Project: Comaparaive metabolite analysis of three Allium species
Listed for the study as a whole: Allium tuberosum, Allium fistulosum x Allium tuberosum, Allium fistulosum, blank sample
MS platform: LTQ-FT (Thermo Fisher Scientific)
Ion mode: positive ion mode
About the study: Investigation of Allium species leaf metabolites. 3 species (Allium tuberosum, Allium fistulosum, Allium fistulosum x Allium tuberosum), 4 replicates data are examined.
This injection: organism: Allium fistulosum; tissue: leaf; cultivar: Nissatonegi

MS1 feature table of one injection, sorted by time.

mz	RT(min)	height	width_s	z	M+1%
235.181	0.10	3.5e5	10	1	13
235.181	0.22	3.3e5	31	-	-
309.998	0.32	5.2e5	10	-	-
308.001	0.41	5.6e5	44	-	-
309.998	0.41	5.2e5	6	1	12
309.999	0.48	5.0e5	9	-	-
610.285	0.62	7.0e5	17	-	-
309.998	0.77	4.9e5	9	-	-
308.001	0.98	5.6e5	10	-	-
311.995	1.05	2.1e5	11	-	-
610.285	1.14	1.0e6	89	-	-
309.998	1.14	6.4e5	6	1	12
376.038	1.17	9.5e4	10	-	-
235.181	1.26	3.4e5	7	1	15
309.998	1.33	5.2e5	17	-	-
235.181	1.40	3.4e5	16	-	-
308.002	1.45	4.7e5	9	-	-
309.998	1.47	6.2e5	10	1	14
308.001	1.50	6.8e5	7	-	-
308.001	1.59	6.2e5	20	1	10
235.181	1.62	3.3e5	9	1	15
376.039	1.62	9.3e4	23	-	-
235.181	1.95	3.2e5	24	-	-
309.999	1.97	4.8e5	9	-	-
311.996	1.97	1.8e5	13	-	-
309.998	2.09	5.8e5	11	-	-
308.001	2.09	5.7e5	18	-	-
609.272	2.09	4.1e5	20	-	-
308.002	2.16	5.1e5	8	-	-
376.039	2.21	9.3e4	9	-	-
311.995	2.23	1.9e5	10	-	-
309.998	2.35	5.2e5	23	-	-
235.181	2.35	3.2e5	24	1	15
235.181	2.40	2.3e5	6	1	21
308.001	2.59	5.7e5	23	-	-
235.181	2.59	3.5e5	9	-	-
311.996	2.73	1.7e5	6	-	-
308.001	2.78	6.2e5	33	1	13
609.272	2.78	4.2e5	7	-	-
235.181	2.78	3.5e5	14	1	13
235.181	2.87	3.3e5	23	-	-
309.999	3.20	4.6e5	13	-	-
308.002	3.20	4.4e5	7	-	-
376.038	3.32	1.1e5	10	1	16
308.001	3.35	9.1e5	23	1	11
235.181	3.35	4.4e5	20	1	11
311.995	3.35	3.1e5	55	1	10
265.954	3.35	9.7e4	31	-	-
309.998	3.70	5.6e5	19	1	14
235.181	3.70	3.8e5	17	-	-
308.001	3.73	5.0e5	13	1	12
376.040	3.89	8.9e4	10	-	-
308.001	3.99	7.5e5	31	1	13
609.272	3.99	5.1e5	20	-	-
235.181	3.99	4.4e5	18	1	16
311.995	3.99	2.9e5	24	-	-
376.039	3.99	1.2e5	9	-	-
311.996	4.13	1.9e5	6	-	-
376.039	4.13	9.8e4	20	-	-
309.999	4.20	6.2e5	4	-	-
309.004	4.20	8.9e4	13	1	19
235.181	4.34	3.8e5	28	1	14
376.039	4.44	1.0e5	13	-	-
308.001	4.49	4.6e5	7	-	-
610.285	4.70	1.3e6	238	-	-
309.998	4.70	8.5e5	16	1	14
308.001	4.70	7.4e5	10	1	15
235.181	4.70	4.8e5	29	1	13
265.954	4.70	9.2e4	21	-	-
267.952	4.70	9.0e4	11	-	-
308.002	4.75	5.0e5	6	1	23
376.039	4.75	1.4e5	20	1	11
308.001	4.96	5.5e5	17	1	13
235.181	5.06	3.1e5	10	-	-
309.998	5.10	5.9e5	46	-	-
308.001	5.10	5.6e5	17	-	-
609.272	5.10	3.9e5	23	-	-
235.181	5.25	3.2e5	16	1	10
308.002	5.32	4.0e5	6	-	-
311.996	5.32	1.6e5	10	-	-
235.181	5.48	3.2e5	9	-	-
311.996	5.60	2.0e5	9	-	-
308.002	5.72	4.6e5	6	-	-
235.181	5.72	3.5e5	20	-	-
311.995	5.94	2.5e5	13	-	-
376.038	5.94	9.9e4	26	1	9
308.001	5.96	6.9e5	18	1	11
308.001	6.05	5.8e5	7	-	-
309.998	6.05	5.4e5	6	-	-
235.181	6.05	3.6e5	23	-	-
311.995	6.05	2.0e5	4	1	12
609.272	6.08	3.7e5	7	-	-
309.998	6.13	4.5e5	4	-	-
609.292	6.15	2.6e6	5	-	-
376.043	6.15	1.2e6	10	-	-
810.443	6.15	8.0e5	5	2	93
235.183	6.15	6.2e5	5	-	-
325.112	6.21	7.6e5	5	1	17
325.113	6.27	4.5e5	7	1	29
414.045	6.27	1.1e5	12	1	17
219.080	6.44	1.5e5	7	-	-
520.169	6.49	3.8e5	7	-	-
862.285	6.49	1.8e5	5	-	-
490.177	6.49	1.0e5	20	-	-
235.181	6.49	8.8e4	7	-	-
458.186	6.52	3.6e5	7	1	24
800.302	6.52	9.5e4	6	-	-
685.240	6.56	3.1e5	9	1	31
325.113	6.59	2.3e5	9	-	-
1027.356	6.59	2.1e5	9	1	42
1369.469	6.59	1.1e5	8	-	-
702.266	6.62	4.7e5	15	1	29
1054.316	6.62	3.3e5	11	2	72
883.257	6.62	3.3e5	13	2	71
1225.373	6.62	2.2e5	10	2	74
1044.383	6.62	1.6e5	13	1	47
1080.267	6.62	1.1e5	13	1	60
381.079	6.62	9.8e4	18	-	-
712.199	6.65	5.2e5	13	2	47
360.150	6.65	5.0e5	17	1	13
541.141	6.65	3.7e5	13	2	41
738.151	6.65	3.5e5	17	1	27
370.083	6.65	1.6e5	9	2	44
240.052	6.68	1.3e5	9	-	-
235.181	6.68	1.2e5	15	-	-
235.180	6.74	1.6e5	10	-	-
503.069	6.74	1.2e5	5	-	-
463.130	6.83	9.2e4	186	-	-
376.038	6.86	2.6e5	46	-	-
378.035	6.86	2.1e5	45	1	19
235.180	6.88	1.5e5	32	1	17
810.414	6.94	2.4e5	28	1	36
178.053	7.08	1.5e6	8	1	7
355.099	7.11	2.6e6	6	1	13
178.053	7.11	1.4e6	6	1	8
178.052	7.11	1.8e5	6	-	-
219.080	7.11	1.2e5	6	-	-
321.961	7.22	1.3e5	17	-	-
366.284	7.22	8.9e4	12	-	-
363.995	7.27	1.5e5	13	-	-
235.180	7.55	1.3e5	32	-	-
235.181	7.82	1.1e5	9	-	-
235.180	8.12	1.1e5	9	-	-
321.962	8.34	1.2e5	27	-	-
235.180	8.40	1.2e5	25	1	19
235.180	8.68	1.1e5	8	-	-
235.180	8.94	1.0e5	25	-	-
235.180	9.33	1.2e5	24	-	-
235.181	9.45	9.1e4	7	-	-
235.180	9.63	1.0e5	21	-	-
355.099	9.77	1.1e5	10	-	-
178.053	9.80	1.9e5	14	1	10
235.180	9.92	9.8e4	14	-	-
178.053	10.06	1.0e5	7	-	-
235.180	10.24	1.1e5	31	-	-
235.180	10.65	1.2e5	17	-	-
235.181	10.71	1.0e5	15	-	-
235.180	11.05	1.4e5	15	1	17
378.035	11.21	1.1e5	5	-	-
235.180	11.39	1.1e5	27	1	17
470.108	11.48	1.8e5	11	1	12
548.204	11.48	1.4e5	7	2	43
340.109	11.48	1.2e5	11	-	-
349.045	11.48	1.1e5	15	1	11
444.156	11.48	1.0e5	9	2	36
378.035	11.54	1.4e5	45	-	-
235.180	11.70	1.1e5	20	-	-
235.180	11.87	1.1e5	22	1	18
235.180	12.13	1.1e5	25	-	-
274.006	12.15	9.2e4	51	-	-
173.128	12.32	9.6e4	12	-	-
173.128	12.38	2.5e5	8	-	-
182.081	12.41	2.1e5	8	-	-
223.108	12.41	1.7e5	7	1	7
268.104	12.44	2.3e5	5	-	-
223.107	12.44	1.6e5	8	1	7
235.180	12.52	1.5e5	11	-	-
235.181	12.62	1.3e5	9	-	-
378.035	12.62	1.2e5	54	-	-
173.128	12.83	5.7e5	9	1	5
173.127	12.83	8.8e4	9	1	18
274.006	13.01	1.1e5	33	-	-
235.181	13.01	1.0e5	8	-	-
235.180	13.08	1.3e5	22	-	-
235.181	13.18	1.1e5	9	-	-
337.088	13.33	1.4e5	11	1	15
376.039	13.33	1.2e5	7	-	-
235.180	13.63	1.3e5	35	1	18
235.180	13.96	1.4e5	12	-	-
274.006	14.23	9.1e4	34	-	-
235.180	14.32	1.4e5	28	-	-
394.127	14.41	7.3e5	12	1	13
235.180	14.70	1.4e5	27	-	-
207.113	14.89	9.5e5	9	1	11
207.114	14.89	1.5e5	9	-	-
166.086	14.92	4.6e5	7	-	-
235.180	15.03	2.0e5	11	1	16
235.180	15.12	1.7e5	5	-	-
224.012	15.12	1.1e5	27	-	-
235.181	15.25	1.5e5	7	-	-
